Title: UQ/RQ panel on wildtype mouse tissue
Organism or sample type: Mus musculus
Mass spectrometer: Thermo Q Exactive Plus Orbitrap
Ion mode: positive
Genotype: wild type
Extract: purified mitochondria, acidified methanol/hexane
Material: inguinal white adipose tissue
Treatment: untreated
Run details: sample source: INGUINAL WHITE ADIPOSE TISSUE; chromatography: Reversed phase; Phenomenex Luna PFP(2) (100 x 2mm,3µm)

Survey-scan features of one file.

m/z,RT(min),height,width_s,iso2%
646.6,4.82,2.4e5,4,17
699.5,4.82,1.5e5,2,13
875.7,4.82,1.3e5,10,-
663.5,4.83,7.6e6,2,-
701.4,4.83,7.3e5,5,-
627.5,4.83,2.2e5,3,21
849.7,4.84,1.7e5,7,-
743.6,4.84,1.1e5,5,-
681.5,4.85,1.8e6,3,-
685.4,4.85,7.9e5,4,11
790.7,4.85,4.3e5,4,-
663.5,4.86,1.0e7,2,10
664.5,4.86,4.5e6,6,-
701.4,4.86,7.6e5,5,19
764.6,4.86,4.4e5,4,19
769.6,4.86,2.8e5,4,-
795.6,4.86,2.8e5,4,-
889.7,4.86,2.3e5,8,-
863.7,4.86,2.0e5,7,-
646.6,4.86,1.7e5,2,-
610.6,4.86,1.5e5,4,-
823.7,4.86,1.3e5,7,-
704.6,4.86,1.2e5,4,-
811.6,4.86,1.1e5,2,-
928.8,4.87,3.1e5,6,-
902.7,4.87,2.7e5,6,-
907.7,4.87,2.5e5,23,-
949.7,4.87,1.0e5,6,-
612.6,4.87,1.0e5,9,-
664.5,4.88,4.4e6,2,-
933.7,4.88,2.6e5,6,-
663.5,4.89,9.3e6,2,12
602.6,4.91,1.7e5,4,-
998.3,4.92,3.4e5,4,-
732.6,4.92,1.7e5,2,-
660.6,4.92,1.5e5,5,18
603.5,4.93,2.6e5,6,-
641.4,4.93,1.3e5,2,-
830.7,4.94,1.2e5,8,-
608.6,4.95,1.9e5,4,-
727.5,4.95,1.8e5,4,16
711.5,4.95,1.7e5,4,16
804.7,4.95,1.2e5,6,-
706.6,4.96,5.6e5,3,-
680.6,4.96,5.0e5,4,12
610.6,4.96,3.1e5,6,24
834.7,4.96,2.6e5,7,25
685.5,4.96,1.8e5,4,17
964.8,4.96,1.1e5,14,-
750.4,4.96,1.1e5,4,-
610.2,4.97,2.9e6,2,25
891.7,4.97,7.0e5,8,-
917.7,4.97,5.5e5,6,-
860.7,4.97,5.5e5,9,-
851.7,4.97,5.0e5,7,-
865.7,4.97,4.7e5,9,-
877.7,4.97,4.2e5,5,-
839.7,4.97,2.2e5,10,-
799.7,4.97,1.1e5,10,-
611.2,4.99,2.6e6,2,30
886.7,4.99,7.5e5,9,-
912.8,4.99,7.1e5,7,-
937.8,4.99,4.2e5,5,-
709.5,4.99,3.0e5,11,-
808.7,4.99,1.1e5,11,-
610.2,5.00,5.4e6,3,-
612.2,5.00,2.4e6,4,17
663.5,5.00,1.7e6,7,-
613.2,5.00,9.9e5,2,13
610.6,5.00,4.1e5,7,-
603.5,5.00,3.6e5,10,14
932.8,5.00,2.2e5,8,-
631.1,5.00,2.1e5,2,-
953.7,5.00,1.0e5,10,-
633.1,5.00,1.0e5,2,21
911.7,5.01,6.0e5,6,-
825.7,5.01,3.1e5,9,-
906.8,5.01,2.5e5,8,-
771.6,5.02,1.9e5,3,-
727.6,5.02,1.8e5,4,-
772.6,5.02,1.5e5,5,14
740.6,5.02,1.3e5,2,-
616.6,5.03,1.9e5,6,12
832.7,5.03,1.7e5,15,-
611.6,5.03,1.6e5,7,-
745.6,5.03,1.1e5,4,-
836.7,5.03,1.1e5,3,-
904.8,5.04,4.7e5,7,-
884.7,5.04,4.3e5,14,-
858.7,5.04,2.8e5,14,-
766.7,5.04,2.8e5,4,24
792.7,5.04,2.5e5,5,-
797.6,5.04,1.6e5,6,-
874.8,5.04,1.4e5,9,-
638.7,5.04,1.3e5,11,-
930.8,5.05,4.0e5,6,-
935.7,5.05,3.7e5,15,-
701.4,5.06,5.2e5,8,20
909.7,5.06,5.1e5,17,-
883.7,5.06,2.9e5,20,-
648.6,5.06,2.2e5,6,23
925.7,5.06,1.9e5,6,-
630.6,5.06,1.7e5,7,-
951.7,5.06,1.5e5,7,-
680.5,5.08,6.7e5,4,-
610.6,5.10,3.2e5,5,-
610.2,5.11,1.6e5,6,-
698.6,5.11,1.2e5,4,22
663.5,5.12,1.1e6,27,-
862.8,5.12,9.1e5,11,-
836.7,5.12,3.4e5,7,-
734.6,5.12,1.2e5,4,-
680.5,5.13,4.5e5,2,-
701.4,5.13,3.7e5,5,-
708.6,5.13,1.4e5,6,-
966.8,5.15,1.5e5,6,-
835.7,5.15,1.2e5,3,-
906.8,5.15,1.1e5,3,-
841.7,5.16,3.0e5,15,-
867.7,5.17,8.3e5,12,-
919.7,5.17,8.1e5,8,-
879.7,5.17,5.9e5,7,-
827.7,5.17,4.3e5,7,-
836.7,5.17,3.2e5,6,-
893.7,5.18,1.4e6,9,-
853.7,5.18,9.0e5,8,-
682.6,5.18,1.1e5,4,15
888.8,5.19,1.4e6,10,-
914.8,5.19,9.0e5,9,-
886.7,5.19,8.2e5,10,-
860.7,5.19,6.1e5,4,-
891.7,5.19,6.0e5,8,-
865.7,5.19,4.3e5,9,-
834.7,5.20,3.0e5,9,-
940.8,5.20,2.5e5,11,-
949.7,5.20,1.1e5,5,-
913.8,5.21,5.8e5,6,-
917.7,5.21,5.0e5,7,-
934.8,5.21,1.1e5,7,-
860.7,5.22,5.8e5,7,-
932.8,5.23,2.2e5,8,-
902.8,5.24,2.3e5,7,-
876.8,5.25,3.3e5,5,-
906.8,5.25,3.1e5,7,-
850.8,5.25,1.5e5,7,-
680.5,5.26,4.5e5,8,-
942.8,5.26,3.8e5,5,-
963.7,5.26,1.7e5,4,-
838.7,5.26,1.2e5,11,-
650.6,5.28,1.6e5,3,18
602.5,5.29,1.2e5,4,-
847.7,5.30,1.3e5,3,-
864.8,5.32,1.2e6,8,-
869.7,5.32,1.2e6,12,-
885.7,5.32,3.9e5,10,-
838.8,5.32,3.7e5,8,-
843.7,5.32,3.5e5,9,-
616.6,5.32,2.0e5,5,-
874.8,5.32,1.7e5,9,-
848.7,5.32,1.4e5,9,-
685.2,5.33,1.7e6,3,-
829.7,5.33,2.1e5,13,20
684.2,5.34,2.6e6,2,-
686.2,5.34,1.4e6,3,19
921.8,5.35,1.0e6,10,-
881.8,5.35,4.4e5,9,-
601.5,5.35,3.6e5,7,-
866.7,5.35,3.5e5,11,-
840.7,5.35,1.2e5,19,-
684.2,5.37,2.5e6,5,-
895.7,5.37,1.8e6,12,-
890.8,5.37,1.7e6,12,-
916.8,5.37,9.3e5,10,-
603.5,5.37,1.6e5,9,-
638.7,5.37,1.1e5,12,9
855.7,5.38,6.8e5,8,-
615.6,5.38,4.7e5,8,-
933.7,5.38,1.4e5,9,-
861.8,5.39,1.3e5,6,-
680.5,5.40,3.5e5,10,-
628.4,5.41,2.4e5,5,10
907.7,5.41,1.7e5,9,-
862.8,5.43,8.7e5,9,-
867.7,5.43,8.0e5,4,-
836.7,5.44,2.3e5,9,-
919.7,5.45,1.1e6,7,-
914.8,5.45,6.9e5,7,-
968.8,5.45,1.1e5,14,-
888.8,5.46,1.2e6,8,-
702.4,5.46,1.3e5,5,-
893.7,5.47,1.4e6,9,-
939.7,5.47,4.7e5,7,-
909.7,5.47,4.0e5,9,-
699.6,5.47,1.6e5,3,15
650.6,5.47,1.2e5,6,16
918.8,5.49,7.5e5,10,-
944.8,5.51,6.7e5,6,-
965.7,5.51,3.8e5,6,-
949.7,5.51,3.6e5,5,-
904.8,5.51,2.0e5,7,-
883.7,5.53,2.4e5,11,-
878.8,5.53,1.9e5,8,-
902.8,5.54,1.2e5,10,-
842.7,5.56,3.4e5,3,-
680.5,5.56,2.6e5,9,-
876.8,5.56,1.4e5,10,-
702.4,5.57,1.5e5,22,-
837.6,5.57,1.3e5,6,-
816.7,5.58,1.6e5,7,-
894.7,5.60,1.2e6,11,-
868.7,5.60,8.9e5,8,-
899.7,5.60,8.4e5,6,23
873.7,5.60,5.6e5,6,18
847.7,5.60,2.0e5,6,-
889.7,5.61,4.7e5,6,-
871.7,5.62,7.4e5,11,-
915.7,5.62,7.0e5,6,29
663.5,5.62,5.2e5,7,-
863.6,5.62,2.1e5,7,-
887.7,5.62,1.8e5,13,-
866.8,5.63,4.7e5,9,-
603.5,5.63,2.6e5,12,-
923.8,5.65,6.5e5,17,-
897.8,5.66,1.1e6,12,-
601.5,5.66,2.3e5,12,-
892.8,5.67,7.3e5,12,-
918.8,5.67,4.5e5,11,-
680.5,5.67,2.2e5,7,-
857.8,5.67,1.5e5,14,-
664.5,5.68,3.2e5,6,-
603.5,5.68,2.3e5,12,-
916.8,5.69,4.0e5,8,-
889.8,5.71,1.3e5,7,-
890.8,5.72,6.5e5,10,-
921.8,5.75,9.3e5,14,-
663.5,5.75,4.6e5,28,-
891.8,5.75,4.0e5,9,-
864.8,5.75,3.4e5,9,-
680.5,5.75,2.0e5,6,-
943.7,5.75,1.4e5,4,-
895.7,5.77,1.1e6,17,-
916.7,5.81,2.2e5,7,-
941.7,5.82,6.5e5,10,-
967.7,5.82,4.6e5,6,-
943.7,5.82,2.1e5,7,-
946.8,5.83,6.0e5,6,-
920.8,5.84,8.4e5,14,-
951.7,5.84,5.9e5,6,29
925.7,5.85,8.0e5,9,28
942.7,5.85,4.2e5,9,-
844.7,5.85,2.0e5,3,-
870.8,5.91,1.6e6,10,22
891.7,5.91,1.3e6,9,-
865.7,5.91,6.9e5,3,29
849.7,5.91,6.1e5,9,19
893.7,5.91,3.8e5,10,-
877.7,5.91,2.5e5,10,-
844.7,5.92,8.4e5,8,21
898.8,5.94,3.7e5,3,-
818.7,5.94,2.8e5,6,23
823.7,5.94,1.7e5,7,18
896.8,5.95,1.5e6,8,-
917.7,5.95,1.3e6,7,28
892.7,5.95,7.8e5,9,-
865.7,5.95,5.6e5,5,-
760.2,5.95,4.3e5,2,-
839.7,5.95,2.0e5,6,30
901.7,5.96,1.5e6,8,21
872.8,5.96,3.1e5,6,-
875.7,5.97,1.2e6,10,-
758.2,5.99,1.1e6,6,-
760.2,5.99,7.1e5,5,23
953.8,6.04,2.0e5,4,-
760.2,6.08,2.2e5,4,-
922.8,6.10,5.1e5,16,-
680.5,6.10,1.4e5,7,-
884.8,6.15,1.7e5,7,-
863.7,6.15,1.4e5,7,-
889.7,6.15,1.4e5,7,-
858.8,6.16,2.0e5,7,26
668.6,6.17,1.3e5,4,15
640.6,6.19,1.6e5,4,-
663.5,6.20,3.3e5,5,-
680.5,6.20,1.4e5,6,-
664.5,6.23,2.2e5,27,-
668.6,6.23,1.9e5,6,-
877.7,6.24,2.4e5,3,-
948.8,6.25,2.6e5,8,-
953.8,6.26,3.3e5,7,26
969.7,6.26,2.3e5,7,-
640.6,6.26,1.9e5,7,9
927.7,6.27,5.4e5,16,28
943.7,6.27,4.1e5,15,-
663.5,6.27,2.8e5,4,-
680.5,6.27,1.1e5,3,-
898.8,6.29,1.0e6,3,-
894.7,6.29,3.8e5,4,-
601.5,6.29,1.1e5,3,-
903.7,6.32,1.2e6,12,21
874.8,6.32,3.5e5,4,-
898.8,6.33,1.6e6,6,26
919.7,6.33,1.1e6,7,-
894.7,6.34,6.8e5,3,-
601.5,6.34,2.0e5,4,-
872.8,6.35,1.9e6,10,22
867.7,6.36,5.7e5,5,28
846.8,6.37,9.6e5,9,21
893.7,6.38,1.3e6,11,29
877.7,6.39,1.3e6,13,19
851.7,6.39,5.6e5,12,20
820.7,6.39,2.2e5,9,-
668.6,6.39,1.6e5,7,-
841.7,6.43,1.8e5,8,24
825.7,6.43,1.7e5,6,19
638.6,6.47,1.5e5,6,-
663.5,6.50,2.8e5,4,-
668.6,6.50,2.5e5,10,13
640.6,6.50,1.5e5,20,-
955.8,6.51,1.2e5,11,-
696.7,6.52,1.7e5,39,14
638.6,6.52,1.6e5,9,-
663.5,6.54,2.7e5,3,-
669.6,6.55,1.1e5,7,-
929.8,6.57,2.9e5,10,24
924.8,6.57,2.6e5,7,-
945.7,6.57,1.7e5,10,-
891.7,6.64,2.7e5,7,-
668.6,6.64,2.3e5,6,-
886.8,6.64,2.3e5,6,-
881.7,6.64,2.2e5,6,-
908.7,6.64,1.3e5,6,-
865.7,6.65,3.1e5,7,-
860.8,6.65,2.7e5,7,28
834.8,6.68,1.1e5,4,21
663.5,6.70,3.3e5,4,6
638.6,6.70,1.7e5,4,-
668.6,6.71,2.5e5,4,-
680.5,6.71,1.5e5,23,-
874.8,6.71,1.1e5,2,-
921.7,6.74,3.8e5,3,-
905.8,6.80,1.1e6,9,22
900.8,6.81,1.3e6,7,27
921.7,6.81,9.8e5,7,28
853.7,6.81,1.5e5,4,-
601.5,6.82,2.0e5,6,-
603.5,6.82,1.5e5,17,-
832.2,6.84,2.8e5,3,-
874.8,6.85,1.5e6,7,22
833.2,6.86,2.9e5,3,-
895.7,6.87,1.1e6,7,28
663.5,6.87,2.2e5,9,-
668.6,6.87,1.2e5,6,-
879.7,6.89,1.3e6,13,21
880.8,6.89,8.2e5,13,-
848.8,6.89,5.2e5,6,-
832.2,6.89,4.1e5,8,-
869.7,6.89,3.8e5,5,-
834.2,6.89,3.0e5,6,26
853.7,6.91,5.2e5,6,-
638.6,6.92,1.1e5,3,-
850.8,6.92,1.0e5,8,-
869.7,6.93,4.4e5,7,-
827.7,6.95,1.1e5,4,-
853.7,6.97,6.8e5,6,19
870.7,6.97,2.6e5,12,-
638.6,6.97,1.2e5,4,20
666.6,7.00,1.5e5,14,-
663.5,7.05,2.4e5,7,-
680.5,7.07,1.2e5,6,-
663.5,7.09,2.4e5,6,-
680.5,7.12,1.2e5,12,-
708.5,7.16,1.5e5,4,-
919.7,7.16,1.2e5,28,-
888.8,7.18,1.6e5,6,-
893.7,7.19,2.7e5,10,-
909.7,7.19,2.1e5,9,-
883.7,7.19,1.5e5,10,-
867.7,7.20,1.8e5,9,-
862.8,7.21,1.1e5,9,25
663.5,7.30,2.5e5,10,-
680.5,7.30,1.2e5,8,14
663.5,7.40,1.9e5,9,-
923.7,7.41,5.4e5,11,30
603.5,7.41,1.6e5,2,-
933.8,7.41,1.5e5,7,-
907.8,7.42,8.8e5,10,19
902.8,7.42,5.4e5,9,-
882.8,7.43,3.4e5,4,-
876.8,7.45,4.6e5,4,-
603.5,7.45,1.6e5,7,-
904.8,7.47,1.4e5,10,11
881.8,7.49,8.8e5,11,19
876.8,7.49,5.5e5,4,21
897.7,7.50,5.9e5,7,26
663.5,7.52,1.7e5,2,-
850.8,7.55,1.2e5,3,-
855.7,7.58,2.5e5,10,-
603.5,7.60,1.1e5,10,-
871.7,7.61,1.8e5,11,28
856.7,7.61,1.5e5,3,-
